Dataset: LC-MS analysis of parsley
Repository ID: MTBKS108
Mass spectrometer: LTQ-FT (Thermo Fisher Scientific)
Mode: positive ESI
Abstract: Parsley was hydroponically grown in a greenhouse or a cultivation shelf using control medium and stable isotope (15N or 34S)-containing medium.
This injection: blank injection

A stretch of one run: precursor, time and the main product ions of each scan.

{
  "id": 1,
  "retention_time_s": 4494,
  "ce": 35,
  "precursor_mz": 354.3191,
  "msms": [[295.065,9],[313.247,100],[330.666,10],[331.268,52]]
}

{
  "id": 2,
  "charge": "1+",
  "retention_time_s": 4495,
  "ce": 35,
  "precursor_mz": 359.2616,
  "msms": [[159.030,4],[251.245,13],[296.254,5],[341.391,100]]
}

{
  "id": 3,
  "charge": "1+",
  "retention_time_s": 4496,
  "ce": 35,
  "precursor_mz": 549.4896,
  "msms": [[239.085,55],[369.035,32],[435.423,42],[503.131,80],[519.072,48],[531.013,100],[531.663,53],[532.940,42],[535.879,35],[542.167,39]]
}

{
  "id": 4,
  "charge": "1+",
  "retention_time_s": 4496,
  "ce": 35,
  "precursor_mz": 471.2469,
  "msms": [[218.006,24],[218.981,4],[300.679,5],[342.271,6],[415.437,6],[426.259,7],[431.014,100],[440.043,4],[446.882,7],[454.320,9]]
}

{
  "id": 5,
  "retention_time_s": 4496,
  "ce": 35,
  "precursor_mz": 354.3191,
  "msms": [[295.193,6],[313.217,100],[326.406,39],[331.140,47],[336.362,20]]
}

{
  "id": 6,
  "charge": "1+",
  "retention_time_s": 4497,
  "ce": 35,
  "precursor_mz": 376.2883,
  "msms": [[162.133,24],[306.836,39],[327.221,95],[331.097,24],[332.984,28],[335.063,55],[341.382,26],[358.321,100],[359.230,91],[366.844,35]]
}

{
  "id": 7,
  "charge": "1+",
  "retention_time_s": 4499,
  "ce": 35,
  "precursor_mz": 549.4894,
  "msms": [[283.218,42],[313.215,73],[458.365,18],[495.658,14],[503.302,35],[504.273,24],[505.988,16],[521.018,36],[531.087,100],[531.838,67]]
}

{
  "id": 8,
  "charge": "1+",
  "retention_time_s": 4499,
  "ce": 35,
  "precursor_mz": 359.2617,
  "msms": [[251.232,9],[265.250,12],[323.312,5],[341.387,100]]
}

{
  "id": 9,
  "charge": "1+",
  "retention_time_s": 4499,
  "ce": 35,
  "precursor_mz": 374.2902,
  "msms": [[180.210,15],[255.087,16],[323.265,16],[335.009,43],[340.288,36],[348.193,18],[350.318,37],[358.308,100],[359.238,21],[364.283,34]]
}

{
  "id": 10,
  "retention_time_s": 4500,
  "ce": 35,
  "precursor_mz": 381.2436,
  "msms": [[329.408,5],[335.332,4],[339.903,12],[346.324,17],[363.267,100],[364.342,12],[371.748,6]]
}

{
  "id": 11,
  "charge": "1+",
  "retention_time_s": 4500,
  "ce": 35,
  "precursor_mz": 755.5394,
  "msms": [[459.306,31],[639.611,23],[646.797,27],[673.575,69],[689.986,46],[694.422,38],[695.797,25],[737.457,100]]
}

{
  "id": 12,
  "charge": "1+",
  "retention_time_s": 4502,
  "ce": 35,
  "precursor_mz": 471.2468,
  "msms": [[176.919,15],[217.890,52],[384.311,5],[415.277,7],[429.445,11],[430.166,100],[447.318,17],[447.961,18],[453.488,5]]
}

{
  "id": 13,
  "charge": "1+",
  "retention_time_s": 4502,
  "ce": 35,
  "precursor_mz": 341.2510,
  "msms": [[247.243,6],[323.302,100]]
}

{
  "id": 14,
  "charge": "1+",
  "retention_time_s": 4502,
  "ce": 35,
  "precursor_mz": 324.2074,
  "msms": [[268.151,100]]
}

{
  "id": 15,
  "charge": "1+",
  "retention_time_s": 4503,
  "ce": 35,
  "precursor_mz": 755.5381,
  "msms": [[297.061,27],[425.422,30],[503.269,80],[623.876,41],[693.254,39],[727.119,27],[732.177,34],[737.665,100],[742.855,43],[746.097,51]]
}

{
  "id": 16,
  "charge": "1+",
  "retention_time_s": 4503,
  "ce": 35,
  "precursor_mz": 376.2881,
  "msms": [[313.385,23],[316.368,12],[334.838,35],[336.798,17],[341.215,28],[355.006,17],[355.881,46],[358.292,100],[359.179,77],[366.674,15]]
}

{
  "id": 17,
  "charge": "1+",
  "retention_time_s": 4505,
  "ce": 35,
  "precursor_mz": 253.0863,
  "msms": [[128.914,10],[150.978,100],[167.170,4],[185.024,5],[197.072,5],[225.134,10],[235.177,12],[238.020,16],[238.999,5]]
}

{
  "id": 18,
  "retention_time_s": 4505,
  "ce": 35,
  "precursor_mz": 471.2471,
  "msms": [[176.845,5],[217.970,72],[430.055,100],[446.980,4],[453.448,8]]
}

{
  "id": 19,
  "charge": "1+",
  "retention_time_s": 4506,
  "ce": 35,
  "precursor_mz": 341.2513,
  "msms": [[247.311,6],[323.338,100]]
}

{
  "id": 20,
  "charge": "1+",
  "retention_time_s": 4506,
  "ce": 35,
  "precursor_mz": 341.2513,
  "msms": [[307.345,4],[325.290,100]]
}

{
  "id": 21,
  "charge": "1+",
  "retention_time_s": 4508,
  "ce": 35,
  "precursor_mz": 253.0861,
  "msms": [[128.972,9],[151.033,100],[185.115,6],[197.136,6],[225.166,9],[235.157,16],[238.121,20]]
}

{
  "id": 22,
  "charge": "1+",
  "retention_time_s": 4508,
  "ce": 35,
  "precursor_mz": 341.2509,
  "msms": [[323.356,100]]
}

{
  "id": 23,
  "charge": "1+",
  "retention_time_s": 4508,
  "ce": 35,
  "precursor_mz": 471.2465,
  "msms": [[176.927,17],[217.951,46],[384.402,4],[425.207,7],[430.051,100],[447.678,21],[453.235,5],[455.982,6]]
}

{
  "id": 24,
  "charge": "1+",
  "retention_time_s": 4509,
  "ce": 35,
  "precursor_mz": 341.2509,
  "msms": [[325.376,100]]
}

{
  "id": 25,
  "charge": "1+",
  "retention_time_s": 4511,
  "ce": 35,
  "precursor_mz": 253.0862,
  "msms": [[128.949,7],[150.993,100],[197.127,8],[225.002,16],[235.118,16],[238.105,14]]
}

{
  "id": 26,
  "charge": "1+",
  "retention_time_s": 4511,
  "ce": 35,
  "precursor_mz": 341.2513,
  "msms": [[307.246,6],[325.314,100]]
}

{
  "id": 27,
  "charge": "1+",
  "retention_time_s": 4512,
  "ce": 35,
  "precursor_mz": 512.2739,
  "msms": [[280.333,29],[399.210,45],[418.399,40],[430.393,39],[466.359,100],[467.473,32],[485.023,32],[488.796,37],[493.538,58],[494.459,93]]
}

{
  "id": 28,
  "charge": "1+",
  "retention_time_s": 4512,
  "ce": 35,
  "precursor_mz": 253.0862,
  "msms": [[128.922,9],[151.057,100],[151.940,42],[153.054,9],[185.171,6],[225.222,12],[226.100,14],[236.125,24],[238.009,14],[239.209,12]]
}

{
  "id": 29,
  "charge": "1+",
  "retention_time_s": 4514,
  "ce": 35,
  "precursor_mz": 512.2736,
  "msms": [[253.184,41],[274.927,19],[357.083,25],[444.526,32],[448.325,18],[469.561,33],[471.329,69],[493.188,18],[494.216,100],[502.008,19]]
}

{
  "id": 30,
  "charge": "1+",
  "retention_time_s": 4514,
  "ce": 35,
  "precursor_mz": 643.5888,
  "msms": [[346.049,68],[355.158,33],[417.335,25],[544.775,25],[561.976,28],[565.490,28],[597.935,79],[613.508,51],[625.523,93],[626.353,100]]
}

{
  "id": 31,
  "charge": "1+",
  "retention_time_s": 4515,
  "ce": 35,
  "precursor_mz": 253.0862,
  "msms": [[150.968,100],[151.985,38],[168.959,8],[172.031,7],[197.092,8],[213.025,12],[226.119,9],[236.193,17],[237.160,7],[239.208,9]]
}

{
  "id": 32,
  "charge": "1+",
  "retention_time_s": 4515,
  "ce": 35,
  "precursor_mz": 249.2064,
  "msms": [[101.020,5],[114.903,23],[116.942,12],[172.989,100],[174.926,8],[189.172,5],[231.146,20]]
}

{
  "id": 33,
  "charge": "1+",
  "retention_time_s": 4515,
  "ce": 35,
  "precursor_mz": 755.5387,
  "msms": [[596.746,9],[655.784,11],[679.927,15],[690.423,12],[718.600,15],[737.349,100]]
}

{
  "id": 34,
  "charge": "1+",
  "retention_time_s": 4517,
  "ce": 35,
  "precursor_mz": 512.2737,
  "msms": [[176.978,48],[231.250,61],[246.157,29],[392.361,29],[413.941,24],[426.099,29],[434.394,34],[446.335,32],[494.465,100],[495.405,74]]
}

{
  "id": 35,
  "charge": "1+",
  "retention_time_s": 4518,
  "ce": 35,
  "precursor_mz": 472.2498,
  "msms": [[217.942,52],[219.061,8],[367.289,7],[383.391,7],[412.065,7],[414.902,7],[423.275,7],[431.043,100],[448.290,18],[454.317,10]]
}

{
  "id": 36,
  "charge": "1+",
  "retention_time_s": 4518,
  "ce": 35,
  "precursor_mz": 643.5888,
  "msms": [[434.259,20],[451.913,13],[475.348,13],[497.485,13],[509.464,19],[607.491,13],[611.100,27],[613.731,14],[625.619,100],[634.178,13]]
}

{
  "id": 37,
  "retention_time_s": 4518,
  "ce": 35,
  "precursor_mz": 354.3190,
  "msms": [[295.266,7],[313.256,100],[331.152,54],[336.259,22]]
}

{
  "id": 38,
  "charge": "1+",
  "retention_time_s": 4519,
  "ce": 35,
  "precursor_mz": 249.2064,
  "msms": [[114.886,24],[116.948,9],[173.031,100],[174.901,6],[231.084,13]]
}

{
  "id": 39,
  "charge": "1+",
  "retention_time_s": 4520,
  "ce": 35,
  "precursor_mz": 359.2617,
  "msms": [[265.268,7],[298.373,38],[299.245,8],[312.834,9],[323.371,7],[341.339,100],[350.236,4]]
}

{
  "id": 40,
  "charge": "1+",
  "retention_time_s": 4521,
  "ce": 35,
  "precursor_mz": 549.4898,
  "msms": [[238.926,32],[253.040,15],[257.285,17],[313.365,15],[455.806,17],[485.868,13],[504.590,13],[513.484,13],[526.870,27],[531.079,100]]
}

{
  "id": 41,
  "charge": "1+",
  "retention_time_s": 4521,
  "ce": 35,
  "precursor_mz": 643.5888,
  "msms": [[226.961,76],[349.225,88],[401.368,100],[489.450,81],[519.187,81],[559.764,81],[597.746,94],[599.549,87],[625.355,88],[626.076,94]]
}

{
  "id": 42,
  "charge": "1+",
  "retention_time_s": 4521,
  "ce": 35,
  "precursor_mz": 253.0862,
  "msms": [[129.001,7],[130.132,6],[151.010,100],[151.964,34],[225.229,10],[226.030,7],[235.265,13],[236.193,31],[238.052,8],[239.083,7]]
}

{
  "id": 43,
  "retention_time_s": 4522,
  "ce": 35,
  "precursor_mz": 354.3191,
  "msms": [[295.339,5],[313.262,100],[326.399,37],[331.077,59],[336.262,16]]
}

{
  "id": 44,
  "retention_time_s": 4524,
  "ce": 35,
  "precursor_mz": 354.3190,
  "msms": [[295.219,6],[313.291,100],[331.141,49],[336.321,15]]
}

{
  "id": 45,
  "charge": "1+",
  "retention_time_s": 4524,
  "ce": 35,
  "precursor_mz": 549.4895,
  "msms": [[239.209,26],[254.835,24],[336.352,12],[402.906,16],[413.991,12],[459.488,23],[504.032,39],[508.216,22],[525.319,13],[531.497,100]]
}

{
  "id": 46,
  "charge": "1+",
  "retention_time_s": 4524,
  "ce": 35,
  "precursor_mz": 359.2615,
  "msms": [[251.191,10],[341.127,100],[349.958,6]]
}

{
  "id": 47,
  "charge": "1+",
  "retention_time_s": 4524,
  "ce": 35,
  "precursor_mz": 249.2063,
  "msms": [[114.940,29],[116.915,8],[172.996,100],[174.977,7],[231.141,15]]
}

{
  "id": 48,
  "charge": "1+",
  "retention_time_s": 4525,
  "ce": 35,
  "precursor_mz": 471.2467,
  "msms": [[177.063,9],[218.132,28],[218.991,13],[222.973,8],[332.111,8],[368.932,9],[409.310,9],[426.146,22],[430.340,58],[431.170,100]]
}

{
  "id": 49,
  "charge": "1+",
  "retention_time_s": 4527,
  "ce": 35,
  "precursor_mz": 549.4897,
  "msms": [[239.275,25],[257.195,23],[278.805,20],[310.232,43],[491.689,14],[501.080,28],[507.356,23],[508.172,18],[530.750,38],[531.568,100]]
}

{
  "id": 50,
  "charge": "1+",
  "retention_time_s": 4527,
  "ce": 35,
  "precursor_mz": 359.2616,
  "msms": [[106.032,13],[233.143,9],[235.767,5],[251.279,55],[299.318,100],[314.184,6],[318.096,11],[323.318,11],[332.189,7],[342.418,8]]
}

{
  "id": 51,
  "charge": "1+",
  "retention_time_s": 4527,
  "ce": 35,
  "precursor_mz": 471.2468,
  "msms": [[157.103,12],[176.907,23],[218.007,39],[218.986,22],[412.707,10],[431.290,100],[448.797,24],[451.269,10],[454.399,15],[455.472,11]]
}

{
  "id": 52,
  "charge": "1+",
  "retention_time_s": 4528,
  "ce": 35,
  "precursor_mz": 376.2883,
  "msms": [[203.050,47],[233.143,28],[244.067,26],[279.282,28],[335.413,58],[341.277,59],[348.722,49],[353.840,43],[358.257,100],[361.375,30]]
}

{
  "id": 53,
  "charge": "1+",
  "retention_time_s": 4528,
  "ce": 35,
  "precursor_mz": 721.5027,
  "msms": [[517.323,44],[623.613,49],[631.605,41],[674.990,41],[677.665,42],[684.952,53],[687.413,47],[692.422,76],[697.584,53],[698.363,100]]
}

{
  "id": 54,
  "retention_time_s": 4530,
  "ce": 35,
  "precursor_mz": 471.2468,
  "msms": [[176.923,7],[217.983,48],[415.418,5],[430.168,100],[447.343,11],[447.966,13],[453.372,11]]
}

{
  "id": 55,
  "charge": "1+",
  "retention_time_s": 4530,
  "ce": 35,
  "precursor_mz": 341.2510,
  "msms": [[247.270,7],[323.361,100]]
}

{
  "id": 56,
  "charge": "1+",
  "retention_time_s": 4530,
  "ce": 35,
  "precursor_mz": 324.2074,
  "msms": [[268.168,100]]
}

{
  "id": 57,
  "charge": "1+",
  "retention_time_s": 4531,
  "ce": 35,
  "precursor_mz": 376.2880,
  "msms": [[313.392,52],[319.219,23],[327.308,44],[334.860,74],[337.191,20],[341.217,33],[342.344,18],[345.157,31],[358.182,100],[359.018,38]]
}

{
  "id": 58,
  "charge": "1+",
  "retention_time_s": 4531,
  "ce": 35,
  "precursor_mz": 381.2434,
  "msms": [[297.088,4],[323.335,5],[335.066,5],[340.062,7],[363.300,100],[371.675,8]]
}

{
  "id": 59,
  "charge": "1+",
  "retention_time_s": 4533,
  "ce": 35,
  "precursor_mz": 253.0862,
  "msms": [[129.008,9],[150.904,100],[185.018,4],[197.094,6],[211.093,5],[217.228,6],[225.238,9],[235.244,25],[238.022,20]]
}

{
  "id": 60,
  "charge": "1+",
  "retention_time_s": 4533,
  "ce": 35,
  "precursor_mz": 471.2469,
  "msms": [[176.975,5],[217.983,56],[384.335,6],[430.051,100],[447.245,8],[447.972,17]]
}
